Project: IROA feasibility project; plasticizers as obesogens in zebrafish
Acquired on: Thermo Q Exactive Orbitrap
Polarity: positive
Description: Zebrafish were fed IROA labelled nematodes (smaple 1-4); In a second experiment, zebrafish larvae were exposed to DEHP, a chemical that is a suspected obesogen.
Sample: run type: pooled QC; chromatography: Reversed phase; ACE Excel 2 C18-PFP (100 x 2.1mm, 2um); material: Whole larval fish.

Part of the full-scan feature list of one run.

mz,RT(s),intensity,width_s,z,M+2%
136.527,412,3.1e5,3,-,-
116.013,412,1.2e5,2,-,-
94.998,412,9.0e4,3,-,-
172.012,412,4.5e4,2,-,-
107.523,412,4.5e4,3,-,-
117.526,412,4.5e4,2,-,-
134.024,412,3.3e4,1,-,-
116.528,413,2.6e5,3,-,-
216.985,413,2.5e5,2,1,-
171.013,413,1.5e5,2,2,-
316.997,413,1.2e5,2,1,23
385.029,413,1.2e5,2,1,8
253.005,413,1.1e5,3,-,-
133.503,413,8.8e4,3,-,-
286.966,413,6.5e4,3,-,-
222.972,413,5.1e4,3,-,-
206.962,413,4.8e4,2,-,-
204.962,413,4.3e4,2,-,-
144.011,413,3.8e4,2,-,-
207.000,413,3.6e4,3,-,-
392.287,413,3.4e4,36,-,-
104.003,413,3.0e5,2,-,-
123.498,413,2.2e5,3,-,-
137.023,413,1.7e5,3,-,-
353.988,413,1.3e5,2,1,-
202.985,413,9.5e4,3,-,-
122.014,413,9.4e4,3,-,-
116.509,413,9.2e4,2,-,-
250.967,413,6.8e4,3,-,-
238.987,413,6.7e4,2,-,-
145.011,413,6.4e4,2,-,-
145.030,413,6.2e4,2,-,-
132.503,413,5.4e4,3,-,-
113.511,413,4.9e4,2,-,-
126.016,413,4.2e4,3,-,-
117.029,413,3.9e4,3,-,-
249.958,413,3.3e5,3,-,-
85.011,413,1.4e5,2,-,-
276.020,413,1.3e5,3,-,-
189.019,413,1.1e5,3,-,-
219.017,413,1.1e5,2,1,20
77.005,413,9.5e4,2,-,-
226.001,413,8.1e4,3,-,-
164.500,413,7.0e4,2,-,-
375.000,413,6.6e4,2,-,-
295.027,413,6.3e4,2,-,-
134.019,413,6.0e4,2,-,-
302.980,413,5.7e4,3,-,-
114.007,413,5.7e4,3,-,-
134.501,413,4.7e4,3,-,-
117.507,413,4.6e4,2,-,-
109.500,413,4.4e4,2,-,-
111.522,413,3.7e4,3,-,-
156.538,413,3.4e4,3,-,-
97.991,413,1.9e5,3,-,-
221.964,413,9.6e4,3,-,-
154.990,413,8.8e4,92,-,-
224.110,413,6.5e4,2,-,-
167.037,413,6.5e4,3,-,-
232.128,413,1.6e5,2,-,-
152.991,413,9.7e4,3,-,-
83.536,413,9.6e4,6,-,-
245.988,413,7.8e4,3,-,-
77.999,413,7.1e4,9,-,-
90.507,414,4.3e4,2,-,-
99.014,414,1.2e5,95,-,-
130.098,414,3.5e4,63,-,-
122.096,415,8.9e4,5,1,-
70.514,415,4.3e4,3,-,-
210.112,415,1.2e5,5,1,-
161.003,416,5.1e4,45,-,-
127.989,416,3.5e4,34,-,-
90.548,416,9.2e4,11,-,-
70.514,417,4.5e4,1,-,-
183.099,417,3.5e4,4,-,-
83.037,417,8.4e4,4,-,-
70.514,417,4.1e4,3,-,-
100.510,418,1.6e5,93,-,-
77.999,418,6.3e4,2,-,-
90.521,418,9.6e4,5,-,-
124.037,418,4.4e4,44,-,-
73.532,418,5.4e4,17,-,-
111.522,419,3.2e4,4,-,-
83.536,419,8.8e4,4,-,-
181.072,420,5.0e4,2,-,-
77.999,421,6.6e4,9,-,-
186.956,421,1.2e5,46,-,-
70.514,421,4.5e4,2,-,-
167.977,421,4.0e4,45,-,-
102.060,422,3.2e4,10,-,-
90.055,422,1.2e5,17,-,-
129.055,422,5.0e4,15,-,-
81.014,422,4.3e4,31,-,-
122.528,423,3.8e4,20,-,-
134.045,423,3.0e5,2,1,-
91.524,423,1.1e5,72,-,-
83.536,423,8.9e4,13,-,-
111.044,423,3.6e4,22,-,-
178.123,423,3.1e5,7,1,-
90.521,423,1.0e5,6,-,-
70.514,423,3.8e4,2,-,-
83.037,424,7.7e4,15,-,-
195.968,424,5.9e4,45,-,-
119.001,424,7.8e4,45,-,-
256.175,425,8.2e4,3,-,-
284.206,425,3.8e4,3,-,-
239.148,425,1.7e5,3,1,-
261.130,425,1.6e5,3,1,-
136.073,425,1.4e5,3,1,-
90.506,425,5.8e4,7,-,-
130.065,425,4.0e4,8,-,-
208.133,425,1.1e5,4,-,-
90.507,425,4.6e4,3,-,-
82.022,426,1.2e5,52,-,-
113.060,426,5.7e4,37,-,-
211.094,427,3.9e4,17,-,-
176.971,429,1.5e5,45,-,-
102.008,430,3.5e4,8,-,-
114.497,430,3.2e4,45,-,-
73.532,432,5.7e4,16,-,-
83.517,432,4.6e4,19,-,-
98.014,432,8.7e4,96,-,-
91.524,433,1.2e5,19,-,-
102.061,433,3.7e4,13,-,-
113.017,434,3.8e4,34,-,-
181.083,434,8.6e4,2,1,-
141.091,434,6.5e4,4,-,-
83.536,436,9.3e4,14,-,-
196.600,436,4.3e4,2,2,-
272.008,436,1.4e5,2,1,-
279.052,436,1.0e5,2,1,-
168.009,436,9.4e4,2,2,-
129.055,436,3.9e4,6,-,-
102.091,437,7.3e4,4,-,-
381.015,437,6.6e4,2,-,-
87.026,437,6.0e4,2,-,-
335.010,437,4.2e4,2,-,-
90.503,437,9.2e4,8,-,-
83.037,437,6.0e4,2,-,-
70.514,437,5.0e4,19,-,-
177.113,437,8.2e4,5,2,-
77.999,437,6.3e4,15,-,-
353.219,437,4.6e4,5,-,-
90.521,438,1.0e5,3,-,-
96.526,438,5.1e4,44,-,-
90.549,439,9.7e4,30,-,-
162.008,439,4.3e4,44,-,-
196.600,439,3.5e4,2,-,-
83.517,440,5.0e4,12,-,-
147.031,440,4.4e4,46,-,-
305.156,440,1.3e5,2,1,-
300.201,440,2.5e5,2,1,-
283.174,440,1.1e5,2,1,-
161.064,440,4.5e4,2,-,-
83.037,441,7.3e4,2,-,-
341.026,441,3.9e4,2,-,-
185.000,441,3.3e4,2,-,-
168.009,441,2.3e5,2,2,-
279.052,441,1.8e5,2,1,-
335.010,441,1.4e5,2,1,-
87.026,441,7.7e4,2,-,-
316.036,441,6.0e4,2,2,-
189.519,441,5.8e4,2,2,-
178.011,441,4.7e4,2,-,-
209.035,441,4.4e4,2,-,-
196.508,441,4.4e4,2,-,-
349.973,441,4.1e4,2,-,-
230.498,441,3.8e4,2,-,-
102.062,441,3.5e4,4,-,-
305.984,441,3.5e4,2,-,-
376.036,441,3.3e4,2,-,-
180.533,441,4.3e4,2,-,-
169.025,441,3.4e4,2,-,-
144.982,442,3.2e5,5,1,51
97.534,443,3.9e4,44,-,-
244.972,443,2.6e5,2,1,47
129.013,443,4.5e4,2,-,-
120.008,443,3.9e4,2,-,-
221.006,443,3.7e4,2,-,-
137.009,444,1.8e5,2,-,-
131.516,444,1.5e5,2,-,-
140.521,444,8.2e4,2,-,-
152.029,444,3.3e4,2,-,-
302.194,444,5.4e4,2,-,-
198.120,445,5.0e4,12,-,-
199.128,445,4.4e4,5,-,-
83.037,445,6.9e4,2,-,-
225.109,446,7.6e4,24,-,-
70.514,446,4.5e4,4,-,-
73.532,446,4.8e4,2,-,-
218.984,446,5.6e4,44,-,-
102.061,446,4.5e4,11,-,-
126.057,447,5.4e4,2,-,-
153.088,447,4.6e4,2,-,-
114.549,447,3.5e4,2,-,-
82.022,447,1.4e5,14,-,-
314.179,447,4.2e4,2,-,-
319.136,447,3.4e4,2,-,-
99.505,448,3.5e4,6,-,-
276.070,448,9.2e4,2,1,-
254.087,448,6.4e4,2,-,-
100.029,448,1.6e5,122,-,-
119.013,448,6.5e4,45,-,-
208.133,449,3.2e4,3,-,-
111.522,449,4.9e4,33,-,-
255.943,449,3.4e4,16,-,-
103.032,450,6.6e4,28,-,-
103.037,450,3.2e4,29,-,-
82.019,450,3.2e4,3,-,-
73.532,451,6.2e4,12,-,-
94.546,451,5.3e4,34,-,-
91.524,451,1.1e5,10,-,-
136.112,451,3.8e4,3,-,-
123.040,451,4.5e4,57,-,-
90.507,452,5.7e4,10,-,-
186.019,452,5.5e4,45,-,-
74.060,452,1.3e5,41,1,-
83.517,452,5.1e4,9,-,-
70.514,452,4.6e4,7,-,-
156.042,452,3.1e5,70,-,-
344.226,452,2.7e5,2,1,-
349.183,452,9.9e4,2,1,-
327.200,452,7.3e4,2,1,-
102.532,453,1.2e5,45,-,-
130.522,453,3.4e4,29,-,-
83.536,453,8.6e4,3,-,-
104.030,454,2.3e5,44,-,-
91.528,454,3.4e4,45,-,-
90.504,454,9.4e4,10,-,-
102.006,454,4.7e4,9,-,-
83.037,454,7.0e4,6,-,-
215.125,455,8.5e4,4,1,-
123.554,455,7.3e4,8,-,-
156.966,455,6.2e4,46,-,-
194.175,455,1.4e5,10,-,-
117.091,455,1.1e5,9,-,-
187.126,455,7.2e4,324,-,-
94.521,455,4.9e4,17,-,-
135.062,455,3.9e4,8,-,-
166.144,456,8.0e4,10,1,-
102.060,456,4.6e4,4,-,-
243.182,456,4.5e4,4,2,-
131.106,456,1.3e5,9,1,-
73.065,456,1.2e5,9,1,-
130.509,456,4.5e4,26,-,-
102.009,456,3.9e4,3,-,-
82.022,457,1.4e5,10,-,-
109.022,457,8.8e4,46,-,-
83.037,457,6.2e4,4,-,-
152.947,457,5.4e4,44,-,-
109.522,457,5.3e4,38,-,-
149.023,457,4.1e4,20,-,-
108.518,458,5.8e4,1,-,-
99.557,458,3.4e4,4,-,-
74.060,458,1.8e5,11,-,-
195.993,458,5.3e4,46,-,-
97.028,458,3.6e4,1,-,-
264.141,458,1.4e5,2,-,-
177.057,458,6.0e4,1,-,-
246.073,459,3.3e5,2,-,-
163.114,459,8.4e4,2,-,-
75.030,459,1.9e5,1,-,-
445.222,459,1.6e5,2,-,-
229.091,459,1.1e5,3,-,-
461.188,459,1.0e5,1,-,-
416.228,459,2.7e5,2,-,-
292.067,459,2.5e5,1,-,-
412.206,459,1.4e5,1,-,-
469.206,459,1.1e5,2,-,-
173.079,459,1.1e5,2,-,-
252.078,459,1.1e5,1,-,-
123.080,459,5.0e4,1,-,-
200.103,459,2.8e5,2,-,-
146.091,459,2.5e5,2,-,-
144.049,459,1.3e5,2,-,-
168.093,459,1.3e5,2,-,-
146.060,459,1.2e5,1,-,-
164.561,459,1.2e5,2,-,-
145.084,459,6.3e4,2,-,-
117.066,459,5.8e4,2,-,-
130.966,459,3.3e5,155,-,-
420.224,459,3.1e5,2,1,-
422.237,459,2.9e5,2,-,-
260.098,459,2.7e5,2,-,-
124.084,459,2.6e5,2,-,-
224.112,459,2.3e5,2,-,-
248.123,459,1.9e5,2,-,-
453.241,459,1.5e5,2,-,-
130.065,459,1.1e5,2,-,-
124.080,459,5.8e4,2,-,-
98.077,459,4.1e4,2,-,-
156.561,459,4.1e4,3,-,-
96.061,459,3.8e4,2,-,-
197.102,460,3.3e5,2,-,-
181.096,460,2.9e5,2,-,-
168.571,460,2.6e5,2,-,-
153.054,460,2.5e5,3,-,-
168.121,460,2.2e5,2,-,-
108.536,460,2.0e5,3,-,-
211.117,460,1.9e5,2,-,-
154.087,460,1.5e5,2,-,-
211.127,460,1.3e5,2,-,-
235.106,460,1.6e5,2,-,-
138.091,460,1.5e5,2,-,-
185.121,460,1.2e5,2,-,-
140.107,460,9.7e4,2,-,-
152.098,460,1.3e5,2,-,-
159.092,460,1.1e5,2,-,-
84.064,460,2.9e5,3,-,-
82.022,460,2.1e5,1,-,-
111.541,460,3.3e5,4,-,-
84.960,460,2.7e5,50,-,-
186.956,460,1.1e5,91,-,-
84.057,460,8.1e4,2,-,-
90.504,460,6.5e4,2,-,-
89.507,461,2.1e5,81,-,-
286.109,461,1.1e5,1,-,-
79.520,461,9.1e4,3,-,-
193.143,461,7.3e4,4,-,-
168.117,461,5.3e4,1,-,-
194.175,461,6.0e4,2,-,-
91.542,461,5.3e4,4,-,-
150.121,461,3.5e4,2,-,-
308.092,461,9.4e4,1,-,-
113.035,461,7.8e4,2,-,-
100.529,461,6.9e4,4,-,-
173.030,461,6.4e4,80,-,-
108.518,461,6.4e4,2,-,-
97.029,461,5.5e4,2,-,-
85.076,461,5.4e4,16,-,-
172.102,461,4.4e4,2,-,-
198.209,461,3.8e4,12,-,-
109.515,461,3.4e4,1,-,-
154.990,461,8.4e4,168,-,-
195.993,461,4.8e4,148,-,-
150.127,461,4.6e4,30,-,-
70.514,461,4.5e4,4,-,-
90.055,461,4.4e4,9,-,-
88.525,461,4.1e4,8,-,-
257.148,461,5.3e4,1,-,-
131.106,461,5.3e4,3,-,-
88.521,461,3.6e4,43,-,-
162.002,461,3.3e4,37,-,-
120.024,462,3.4e4,23,-,-
156.042,462,3.1e5,49,-,-
90.550,462,7.4e4,5,-,-
77.999,462,6.3e4,15,-,-
81.014,462,3.7e4,2,-,-
83.037,462,7.6e4,3,-,-
159.970,462,6.2e4,45,-,-
83.517,462,5.5e4,3,-,-
164.994,462,4.1e4,50,-,-
195.099,462,3.9e4,9,-,-
371.226,463,4.6e4,2,-,-
388.252,463,2.0e5,2,1,-
264.141,463,7.3e4,2,1,-
393.208,463,5.4e4,2,1,-
83.536,463,9.0e4,5,-,-
215.124,463,7.9e4,3,-,-
150.014,463,6.3e4,41,-,-
236.094,464,3.6e4,2,-,-
89.035,464,4.0e4,122,-,-
258.076,464,3.2e4,2,-,-
98.984,465,2.0e5,175,-,-
96.526,465,5.0e4,13,-,-
90.506,465,7.0e4,4,-,-
83.517,465,5.3e4,3,-,-
73.532,466,5.5e4,3,-,-
125.059,466,5.0e4,16,-,-
70.514,466,3.9e4,3,-,-
83.536,467,8.9e4,2,-,-
74.060,467,1.5e5,4,-,-
122.019,467,5.6e4,39,-,-
243.182,467,1.1e5,5,2,-
102.062,467,4.5e4,2,-,-
127.047,467,3.3e4,2,-,-
161.003,467,3.6e4,49,-,-
93.024,467,3.4e4,12,-,-
90.503,468,9.5e4,4,-,-
119.001,468,7.1e4,49,-,-
102.006,468,5.6e4,10,-,-
239.125,468,3.8e4,4,-,-
83.517,469,6.8e4,7,-,-
90.507,469,5.5e4,4,-,-
91.524,469,1.2e5,12,-,-
248.094,469,4.4e4,2,-,-
204.138,469,4.0e4,3,-,-
224.127,469,3.9e4,3,-,-
270.076,469,3.5e4,2,-,-
132.475,469,3.4e4,9,-,-
73.532,470,6.2e4,9,-,-
402.232,470,4.5e4,2,-,-
82.019,470,3.5e4,12,-,-
177.957,470,5.1e4,50,-,-
70.514,471,4.8e4,4,-,-
209.066,471,2.0e5,2,1,7
90.521,471,1.0e5,4,-,-
102.063,471,4.3e4,5,-,-
265.033,471,3.7e4,2,-,-
158.097,472,3.3e5,3,1,-
